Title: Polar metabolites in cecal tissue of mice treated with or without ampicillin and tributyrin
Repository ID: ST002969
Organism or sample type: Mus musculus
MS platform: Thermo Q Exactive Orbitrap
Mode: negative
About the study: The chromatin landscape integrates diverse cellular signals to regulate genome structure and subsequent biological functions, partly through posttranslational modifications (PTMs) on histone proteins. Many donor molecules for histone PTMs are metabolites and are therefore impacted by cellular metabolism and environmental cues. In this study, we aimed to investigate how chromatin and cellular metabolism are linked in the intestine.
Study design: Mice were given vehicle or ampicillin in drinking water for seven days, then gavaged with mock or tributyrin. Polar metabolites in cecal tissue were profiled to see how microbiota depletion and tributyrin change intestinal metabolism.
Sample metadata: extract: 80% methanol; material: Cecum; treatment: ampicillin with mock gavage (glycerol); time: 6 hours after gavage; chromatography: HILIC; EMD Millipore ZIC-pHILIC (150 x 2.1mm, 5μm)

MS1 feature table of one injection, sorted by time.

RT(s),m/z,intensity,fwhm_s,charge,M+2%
710,127.015,1.1e5,119,-,-
710,97.005,8.5e4,23,-,-
710,182.013,7.2e4,12,-,-
710,139.007,6.2e4,12,-,-
710,274.076,5.6e4,92,-,-
710,288.937,4.7e4,17,-,-
712,195.045,1.4e5,12,-,-
712,123.902,1.2e5,135,-,-
712,225.024,8.0e4,19,-,-
712,142.026,5.7e4,29,-,-
713,595.132,1.4e5,27,1,8
714,122.025,1.5e5,277,-,-
714,89.941,6.6e4,102,-,-
714,117.056,5.3e4,119,-,-
718,165.034,4.0e5,19,1,5
718,176.002,7.1e4,12,-,-
718,317.018,6.7e4,14,-,-
718,379.105,5.9e4,8,-,-
718,116.935,4.7e4,131,-,-
718,549.162,7.1e4,14,1,-
720,102.020,2.4e5,29,-,-
720,100.004,8.5e4,212,-,-
720,369.121,7.5e4,25,-,-
720,79.957,6.2e4,14,-,-
722,307.071,6.7e4,12,-,-
724,161.009,1.7e5,17,-,-
726,106.041,4.7e5,8,-,-
726,203.067,1.7e5,19,-,-
726,73.001,1.2e5,21,-,-
726,171.066,1.1e5,19,-,-
726,122.976,1.0e5,60,-,-
726,221.974,1.0e5,19,-,-
726,68.014,4.6e4,10,-,-
726,546.254,1.7e5,13,1,5
728,219.045,4.6e4,23,-,-
728,563.141,3.1e5,17,1,7
730,190.094,3.5e5,15,-,-
730,362.146,2.1e5,12,1,-
730,59.014,2.0e5,19,-,-
730,338.114,1.9e5,27,-,-
730,248.054,1.4e5,17,-,-
730,217.048,1.4e5,19,-,-
730,207.068,6.7e4,29,-,-
730,171.041,6.6e4,25,-,-
731,256.094,1.8e5,14,1,-
731,244.067,1.1e5,27,-,-
731,403.146,9.8e4,14,-,-
731,299.098,9.6e4,17,-,-
731,264.028,6.9e4,19,-,-
731,265.074,5.9e4,19,-,-
731,244.146,5.6e4,19,-,-
731,295.103,4.6e4,15,-,-
732,565.121,2.1e5,23,1,7
733,73.002,1.2e5,12,-,-
735,170.997,1.2e5,17,-,-
735,253.093,8.1e4,19,-,-
736,443.158,8.3e4,15,1,-
736,587.236,6.1e4,14,1,-
737,310.089,4.8e4,25,-,-
739,137.036,4.1e5,17,1,-
739,215.067,9.6e4,15,-,-
739,93.046,5.1e4,17,-,-
741,158.046,3.4e5,16,1,-
741,331.125,1.6e5,27,1,-
741,340.114,8.7e4,27,-,-
743,305.070,2.8e5,19,1,-
743,341.073,1.5e5,17,1,-
745,233.078,6.3e4,14,-,-
747,226.966,1.1e5,29,1,-
749,193.072,3.7e5,18,1,-
749,173.093,2.2e5,18,1,-
749,182.046,2.0e5,16,1,-
749,128.960,1.5e5,83,-,-
749,241.108,5.8e4,16,-,-
751,173.057,2.1e5,14,1,-
751,103.040,1.6e5,170,-,-
753,168.078,4.7e4,14,-,-
755,243.124,5.0e4,12,-,-
757,73.002,7.3e4,12,-,-
759,217.108,8.5e4,14,-,-
761,249.007,8.1e4,18,-,-
763,197.013,1.1e5,16,-,-
765,145.014,2.1e5,37,-,-
765,226.997,7.1e4,37,-,-
765,189.004,5.8e4,70,-,-
765,638.162,1.3e5,12,1,7
766,163.061,2.1e5,15,1,-
766,206.082,1.6e5,15,1,-
768,71.014,3.2e5,54,-,-
768,59.014,2.3e5,35,-,-
768,187.036,2.1e5,14,1,-
769,447.115,1.1e5,14,-,-
769,442.127,8.5e4,12,1,-
770,107.036,2.3e5,6,-,-
770,132.057,9.7e4,11,-,-
770,121.052,5.9e4,10,-,-
771,563.141,1.0e5,19,1,8
771,514.262,7.5e4,11,1,5
772,420.145,3.0e5,28,1,-
772,145.052,9.1e4,11,-,-
772,90.010,6.6e4,11,-,-
772,247.119,4.8e4,13,-,-
773,466.205,8.1e4,11,1,5
773,677.248,7.2e4,15,1,8
774,107.036,2.3e5,6,-,-
774,219.051,2.1e5,17,1,-
774,132.030,1.9e5,15,-,-
774,274.177,1.7e5,15,1,-
774,205.083,8.2e4,17,-,-
774,136.052,7.3e4,11,-,-
774,181.060,7.0e4,19,-,-
774,92.026,6.7e4,13,-,-
774,222.041,5.8e4,15,-,-
774,148.052,5.6e4,9,-,-
774,122.036,5.4e4,10,-,-
774,134.036,5.0e4,13,-,-
774,120.057,5.0e4,11,-,-
775,448.194,7.4e4,11,1,4
775,565.121,7.3e4,15,1,6
775,627.194,6.2e4,9,1,4
776,191.056,2.2e5,17,1,-
776,172.098,9.7e4,115,1,-
776,535.110,1.5e5,21,1,6
776,472.150,1.0e5,19,1,-
776,832.303,5.9e4,11,1,-
778,114.936,6.1e4,49,-,-
778,201.088,4.8e4,19,-,-
778,816.308,2.2e5,11,1,7
780,164.039,3.5e5,15,-,-
780,177.040,3.2e5,22,1,-
780,239.093,8.2e4,13,-,-
780,175.072,8.0e4,13,-,-
780,129.014,6.6e4,24,-,-
781,171.006,3.9e5,17,-,-
781,78.959,1.5e5,18,-,-
781,145.062,1.3e5,20,1,-
781,230.020,9.9e4,17,-,-
781,155.002,9.7e4,15,-,-
781,256.096,7.7e4,17,-,-
781,68.014,5.3e4,7,-,-
783,226.049,1.2e5,17,-,-
783,318.096,9.7e4,17,-,-
783,197.022,6.4e4,17,-,-
783,310.126,5.3e4,22,-,-
784,644.269,4.2e5,15,1,6
784,775.338,2.3e5,13,1,7
784,690.274,5.3e4,13,1,5
785,245.043,1.4e5,13,-,-
785,189.040,9.2e4,17,-,-
785,227.023,5.4e4,28,-,-
786,784.151,3.9e5,15,1,8
787,73.002,1.5e5,6,-,-
787,175.061,5.5e4,11,-,-
787,518.235,8.8e4,15,1,4
787,485.185,6.5e4,19,-,-
789,228.081,2.7e5,19,-,-
789,73.001,2.4e5,20,-,-
789,98.007,1.3e5,19,-,-
789,97.028,8.5e4,17,-,-
789,212.023,7.2e4,13,-,-
789,304.079,6.0e4,17,-,-
789,307.115,5.8e4,17,-,-
789,649.305,1.8e5,15,1,6
789,780.375,6.5e4,13,1,8
791,131.059,2.0e5,15,-,-
791,89.038,1.6e5,17,-,-
791,169.008,8.4e4,19,-,-
793,261.132,1.8e5,15,-,-
793,145.052,7.0e4,8,-,-
793,190.072,4.5e4,15,-,-
793,440.178,5.5e4,17,1,4
794,348.087,2.2e5,11,-,-
794,59.014,2.1e5,9,-,-
794,367.105,6.8e4,32,-,-
794,306.077,6.4e4,26,-,-
794,283.030,6.4e4,17,-,-
794,311.098,6.1e4,19,-,-
794,149.995,4.9e4,96,-,-
794,244.119,4.6e4,23,-,-
795,586.096,1.4e5,13,1,5
795,654.341,1.2e5,13,1,5
795,785.411,8.2e4,13,1,8
795,523.271,6.6e4,13,1,-
795,442.169,4.7e4,23,-,-
796,236.078,4.4e5,15,-,-
796,323.079,1.2e5,11,-,-
796,239.140,8.4e4,201,-,-
796,137.034,7.5e4,13,-,-
796,299.088,7.2e4,13,-,-
796,160.062,6.0e4,17,-,-
798,200.057,2.4e5,17,-,-
798,283.114,2.1e5,17,-,-
798,139.985,1.8e5,21,-,-
798,198.050,1.4e5,26,-,-
798,129.039,5.3e4,67,-,-
798,239.115,5.0e4,15,-,-
798,87.045,4.9e4,32,-,-
800,111.009,4.1e5,23,1,-
800,205.035,1.9e5,15,1,-
800,170.997,1.5e5,23,-,-
